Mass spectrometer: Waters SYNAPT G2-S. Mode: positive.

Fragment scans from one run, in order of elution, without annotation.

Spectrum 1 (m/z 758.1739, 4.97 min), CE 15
strong (>30%): 281.0356 340.9951
medium (5-30%): 147.0548 147.0590 148.0581 207.0221 221.0731 223.0707 266.9834 282.0331 283.0342 284.9997 324.9684 326.9461 340.9885 342.0009 355.0468 355.0639 357.0437 415.0130 430.0554 431.0686 503.0765 758.1707 758.1845
weak (<5%): 296.0911 342.9848 342.9960 387.7931 413.0359 429.0624 429.0729 474.9813 504.0690 504.6790 743.4071

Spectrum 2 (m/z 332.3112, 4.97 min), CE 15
strong (>30%): 240.2541 332.3114
medium (5-30%): 91.0491 241.2572
weak (<5%): 65.0345 92.0518

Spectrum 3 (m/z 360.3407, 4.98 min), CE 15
strong (>30%): 268.2831 360.3403
medium (5-30%): 91.0497 269.2870
weak (<5%): 92.0507 92.0549 107.0402 180.0894 268.8460 270.1208 305.2418 320.1709 335.7458 337.1248 348.9727

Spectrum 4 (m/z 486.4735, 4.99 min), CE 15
strong (>30%): 486.4733
medium (5-30%): 212.2243 240.2570 394.4125 394.4217 395.4211 396.4298 482.8606
weak (<5%): 65.0349 91.0508 101.0546 103.9912 198.2060 209.1186 240.2508 241.2563 241.2667 244.1181 269.7346 308.9740 314.1220 376.6863 379.7523 385.2421 395.4110 396.1605 396.4151 399.7596 403.7112 420.8781 431.2981 441.0368 446.2704 456.3271 474.1885 483.5477

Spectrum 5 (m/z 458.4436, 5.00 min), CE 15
strong (>30%): 212.2251 366.3875 458.4442
medium (5-30%): 198.2108 212.2194 367.3898
weak (<5%): 58.0623 91.0486 166.0643 176.0552 200.1846 200.8235 210.2037 213.1752 213.2297 235.1342 244.1205 257.0428 264.0738 267.0109 285.1092 327.0565 329.0645 332.7094 365.3340 366.3543 366.4096 367.3773 368.3991 369.3020 406.4396 408.4362 415.1866 417.3720 440.8940 447.8186

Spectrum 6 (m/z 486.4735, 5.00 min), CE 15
strong (>30%): 486.4710
medium (5-30%): 212.2253 394.4138 394.4250 395.4153 395.4221
weak (<5%): 91.0490 171.8829 198.2143 209.1023 219.0601 241.2636 242.1042 244.9607 288.1465 291.2694 322.7261 326.0204 331.1060 349.8145 351.1310 366.0728 387.7964 393.1083 395.0954 395.4409 396.4216 403.7128 405.7406 412.7411 434.1694 443.1546 458.0347 483.8980

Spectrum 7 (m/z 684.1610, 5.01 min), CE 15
strong (>30%): 207.0212 221.0720 340.9962 341.9963 342.9992 355.0523 429.0599 684.1576
medium (5-30%): 73.0421 113.0489 147.0570 205.0429 209.0123 225.0300 250.9571 253.2593 266.9798 266.9880 267.9827 281.0320 324.9612 340.9886 342.9910 357.0464 374.4529 400.9612 430.0588 431.0547 456.3549 483.5243 508.5952 517.7776 540.5067 552.9615 559.5889 684.1695

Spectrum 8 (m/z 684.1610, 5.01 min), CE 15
strong (>30%): 207.0164 221.0712 340.9944 341.9973 355.0482 400.9651 429.0664 430.0601 684.1571
medium (5-30%): 62.0194 73.0416 73.0451 116.8979 147.0544 147.0596 149.0355 210.0140 222.0733 266.9819 266.9906 267.9834 268.9833 281.0299 300.1902 324.9671 342.9907 343.0011 356.0429 380.8472 429.0533 430.0703 509.5516 541.2286 607.3723 622.4392 684.1702

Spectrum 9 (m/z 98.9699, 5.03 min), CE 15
strong (>30%): 64.9367 66.9631 76.0971 82.1123 95.9987 96.1208

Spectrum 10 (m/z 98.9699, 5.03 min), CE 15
strong (>30%): 55.0670 65.9192 74.4550 81.8095 93.6754

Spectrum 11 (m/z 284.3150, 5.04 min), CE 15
strong (>30%): 116.0673 284.3125
medium (5-30%): 60.0054 63.9713 64.0569 69.9498 77.0898 82.9622 84.9889 90.9795 107.9603 111.9750 129.9651 139.9956 161.1338 178.0661 180.9578 186.9590 189.9941 204.9793 237.1833 251.0273 255.2252 260.8133
weak (<5%): 55.9111 87.0911 113.0636 146.9642 149.8092 158.9561 184.0859 210.0347 226.7905 243.2677 249.9041 273.8563

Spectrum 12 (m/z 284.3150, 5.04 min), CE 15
strong (>30%): 284.3133
medium (5-30%): 116.9250 127.9285 180.7963 204.9731
weak (<5%): 122.0902 134.9335 143.9355 178.9543 184.1043 184.1370 184.9868 194.1057 201.1895 213.0220 243.0896 245.1008 267.0667 268.1173 268.9774 271.1497

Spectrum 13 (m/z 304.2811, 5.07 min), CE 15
strong (>30%): 91.0493 212.2250 304.2819
medium (5-30%): 92.0526 172.0570 213.2289
weak (<5%): 58.0624 65.0361 104.9610 106.0589 119.0036 123.1217 124.1394 131.9331 134.1502 150.1928 158.1824 171.0536 173.9927 186.9668 187.9646 189.2072 195.1545 198.0515 212.1303 219.9721 220.0821 230.2306 261.3032 283.7292 286.1981 287.1386 287.2942 289.1085 295.1374 295.3303

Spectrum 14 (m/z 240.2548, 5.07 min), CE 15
strong (>30%): 240.2540
medium (5-30%): 84.1042 100.1060 158.9719 161.0964 195.1573
weak (<5%): 103.0480 159.8564 208.0477

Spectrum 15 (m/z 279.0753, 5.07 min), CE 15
strong (>30%): 201.0338 279.0777
medium (5-30%): 133.0126 156.1175 171.0245 173.0400 266.9849
weak (<5%): 77.0342 83.0418 96.0017 108.0629 109.0664 110.0889 122.9950 128.0489 128.0544 129.0573 140.9981 153.0586 154.0651 161.0829 171.8878 174.0474 176.0426 202.0348 253.9489 261.2391

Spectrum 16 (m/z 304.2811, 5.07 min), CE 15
strong (>30%): 91.0492 212.2246 304.2816
medium (5-30%): 212.2199 213.2295
weak (<5%): 58.0614 92.0490 92.0528 97.0965 116.9912 127.0016 175.0376 195.1031 197.8475 212.1011 214.0811 214.2295 215.1373 217.1649 234.7854 235.9311 249.2179 250.9484 287.0244 290.2270 292.0928

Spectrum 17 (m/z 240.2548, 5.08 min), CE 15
strong (>30%): 240.2524
medium (5-30%): 138.0785 183.1050 187.0411
weak (<5%): 87.0379 105.0653 109.9257 119.0950 153.8202 221.1496 223.2057

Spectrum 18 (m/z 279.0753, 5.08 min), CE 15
strong (>30%): 201.0338 279.0767
medium (5-30%): 91.0495 94.9991 125.0092 147.0807 173.0427 192.1660
weak (<5%): 55.9187 128.1217 129.0632 136.0749 140.1070 145.0936 166.0236 170.0207 170.0249 171.0244 174.0456 184.0302 194.1757 202.0410 202.1483 217.0663 233.1529 247.1398 251.1634 262.1995 264.7276

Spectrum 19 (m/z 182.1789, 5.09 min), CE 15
strong (>30%): 74.9751 81.0905 95.1078 100.1055 182.1778 182.1828
medium (5-30%): 51.0359 55.9361 56.0667 70.0481 87.0881 91.9606 95.0629 97.1101 98.9700 100.9925 108.0829 120.9738 123.0848 123.1491 125.0267 125.1015 131.9436 134.8787 136.0672 142.0259 150.0186 163.2045 165.0918 169.8689

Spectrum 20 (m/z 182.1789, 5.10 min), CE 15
strong (>30%): 114.0626 165.0614 182.1803
medium (5-30%): 60.9078 72.9678 76.9388 110.0640 154.0774 165.0528 166.1532

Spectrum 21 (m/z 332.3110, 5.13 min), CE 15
strong (>30%): 240.2538 332.3109
medium (5-30%): 91.0491 241.2572
weak (<5%): 92.0524

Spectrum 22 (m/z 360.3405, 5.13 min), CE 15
strong (>30%): 268.2837 360.3400
medium (5-30%): 91.0490 269.2869
weak (<5%): 59.0660 92.0527 122.0782 136.1028 137.1120 193.0900 208.8070 225.0647 255.8988 267.7091 270.2903 272.7767 330.9812 338.0001 340.1305 347.2815 349.3479

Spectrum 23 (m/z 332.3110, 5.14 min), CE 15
strong (>30%): 240.2542 332.3108
medium (5-30%): 91.0491 241.2582
weak (<5%): 58.0612 92.0514 242.2625

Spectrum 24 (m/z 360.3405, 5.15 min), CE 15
strong (>30%): 268.2835 360.3405
medium (5-30%): 91.0490 269.2870
weak (<5%): 127.9845 161.0295 268.7210 270.2874 283.7140 317.1597 343.3004 349.0536

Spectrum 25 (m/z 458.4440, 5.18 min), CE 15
strong (>30%): 366.3877 458.4439
medium (5-30%): 198.2136 212.2261 367.3894
weak (<5%): 60.0210 91.0472 131.1308 133.9537 136.1030 151.0969 166.1236 168.9460 170.9729 175.8679 213.2233 214.8954 228.9721 252.9887 313.1029 323.3524 325.2646 329.7030 335.0132 342.3738 353.8727 361.3641 363.9753 387.4061 390.2255 392.4347 400.4197 415.3024 421.2292 432.6633 453.4321

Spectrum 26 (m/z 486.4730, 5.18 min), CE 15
strong (>30%): 394.4184 486.4740
medium (5-30%): 198.2105 212.2221 240.2523 379.2359 394.4078 395.4155 395.4230
weak (<5%): 58.0610 91.0473 147.0569 147.1709 219.8560 268.2780 285.1312 307.7250 315.7616 328.7281 331.2651 340.6773 366.3853 370.9529 372.6957 383.1279 383.4223 393.3468 408.1807 419.5107 428.2920 429.2650 448.1790 469.1659

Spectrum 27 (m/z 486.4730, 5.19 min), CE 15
strong (>30%): 394.4160 486.4766
medium (5-30%): 91.0490 212.2255 213.2262 240.2507 395.4201 395.4418 430.4365
weak (<5%): 54.0213 152.9378 184.7900 198.0361 214.2347 221.1525 226.2387 240.2610 241.1541 249.2766 277.1874 298.1261 330.2986 368.8702 372.1505 387.1015 394.8154 395.0657 396.4107 396.4245 411.8845 412.2790 443.4949 471.2995 472.2388 473.4220 483.9128

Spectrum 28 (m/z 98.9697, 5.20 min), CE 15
strong (>30%): 64.0412 74.0627 93.9081
medium (5-30%): 65.9096 82.1152

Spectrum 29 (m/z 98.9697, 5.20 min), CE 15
strong (>30%): 63.4135 89.0713

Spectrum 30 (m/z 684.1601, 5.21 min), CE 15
strong (>30%): 207.0206 266.9830 340.9922 341.0002 341.9951 355.0461 429.0601 430.0642 684.1594
medium (5-30%): 73.0423 137.0924 147.0585 149.0345 221.0706 222.0762 257.1949 265.2271 267.7205 282.0316 283.0298 319.7639 324.9648 342.9926 356.0427 383.3354 394.0548 394.9325 400.9604 431.0693 435.8143 446.6568 462.1157 466.8583 499.0744 561.4987 669.4086

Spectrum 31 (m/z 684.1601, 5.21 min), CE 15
strong (>30%): 340.9964 341.0032 341.9971 355.0473 429.0641
medium (5-30%): 73.0435 147.0552 149.0357 149.0404 207.0235 208.9997 223.0685 266.9838 281.0320 281.0403 284.0428 295.0912 311.0023 324.6505 324.9673 327.9427 342.9946 356.0433 357.0436 401.9558 402.9579 430.0552 431.0640 432.0538 453.9098 470.2934 474.9735 489.0298 559.3353 596.7490 684.1653

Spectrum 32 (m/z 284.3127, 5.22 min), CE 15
strong (>30%): 78.1004 284.3148
medium (5-30%): 81.0620 97.0350 110.9004 137.1360 139.0437 147.9704 159.0379 166.0752 166.1068 166.8826 167.0667 168.0652 168.9841 169.0658 173.8745 178.9440 186.9577 189.7707 191.9298 193.1514 195.1240 199.1531 204.9718 211.1240 214.0983 215.2127 237.9973 240.2163 247.8937 252.1054 252.8392 264.9459 270.2837 271.8575

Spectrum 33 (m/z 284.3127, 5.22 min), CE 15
strong (>30%): 284.3133
medium (5-30%): 97.0710 132.9494 134.9311 148.9086 152.0546 167.0639 184.9464 202.9501 242.0714 274.8246
weak (<5%): 63.9037 151.0549 173.9637 186.9620 200.2349 212.1187 265.0193 272.7040

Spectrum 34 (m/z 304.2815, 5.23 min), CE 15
strong (>30%): 91.0495 212.2235 304.2816
medium (5-30%): 58.0620 92.0518 212.2287 213.2277
weak (<5%): 52.0470 53.9145 57.9494 58.9010 70.0760 71.0153 71.0421 116.9228 132.1395 144.0746 147.0701 168.1211 168.2161 169.9733 184.1874 191.0756 203.0575 203.7971 208.0850 214.2299 215.0009 225.0437 233.2352 234.0764 245.8652 260.1826 261.2096 295.9753 297.2741

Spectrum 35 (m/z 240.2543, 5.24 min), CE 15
strong (>30%): 240.2520
medium (5-30%): 78.0909 99.1070 109.0920 119.0782 133.0579 135.0699 160.9618 213.0929 222.1296 223.0386
weak (<5%): 98.9700 116.0396 190.0692 202.7780 231.1734

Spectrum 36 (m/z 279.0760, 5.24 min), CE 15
strong (>30%): 201.0339
medium (5-30%): 57.0660 94.9984 95.0801 128.0568 129.0609 171.0245 173.0416 183.0195 202.0333 272.7003 279.0737
weak (<5%): 94.8855 95.0454 124.0736 128.0513 153.0638 154.0638 154.0692 161.1199 163.9483 174.0445 219.0353 238.0811 240.1591 273.2585

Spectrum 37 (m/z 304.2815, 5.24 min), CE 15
strong (>30%): 91.0491 212.2246 304.2800
medium (5-30%): 92.0528 213.2264
weak (<5%): 58.0614 107.0674 119.0792 147.0516 165.9100 178.9573 185.1728 213.2324 241.9008 248.9700 249.7440 263.8619 288.2202

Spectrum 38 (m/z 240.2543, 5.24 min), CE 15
strong (>30%): 98.9697 240.2548
medium (5-30%): 84.0749 136.0830 213.0986 224.0906
weak (<5%): 173.0412

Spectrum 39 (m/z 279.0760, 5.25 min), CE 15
strong (>30%): 201.0343 279.0771
medium (5-30%): 129.0618 154.0686 173.0397 173.0462 202.0343
weak (<5%): 77.0354 78.0368 79.8877 103.0150 128.0566 129.0575 157.0222 169.0097 183.0561 183.1093 204.0889 210.8933 219.0378 223.1287 248.9740

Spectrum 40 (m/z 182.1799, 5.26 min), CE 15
strong (>30%): 50.0715 83.0815 118.9474 129.9847 162.0868 182.1814
medium (5-30%): 54.0429 63.9887 73.9824 84.0843 85.9398 88.9447 90.0720 98.9700 100.1062 101.1099 102.0418 110.0800 133.1109 139.0313 142.0481 142.0954 151.1796 167.0475 167.1402 170.8606
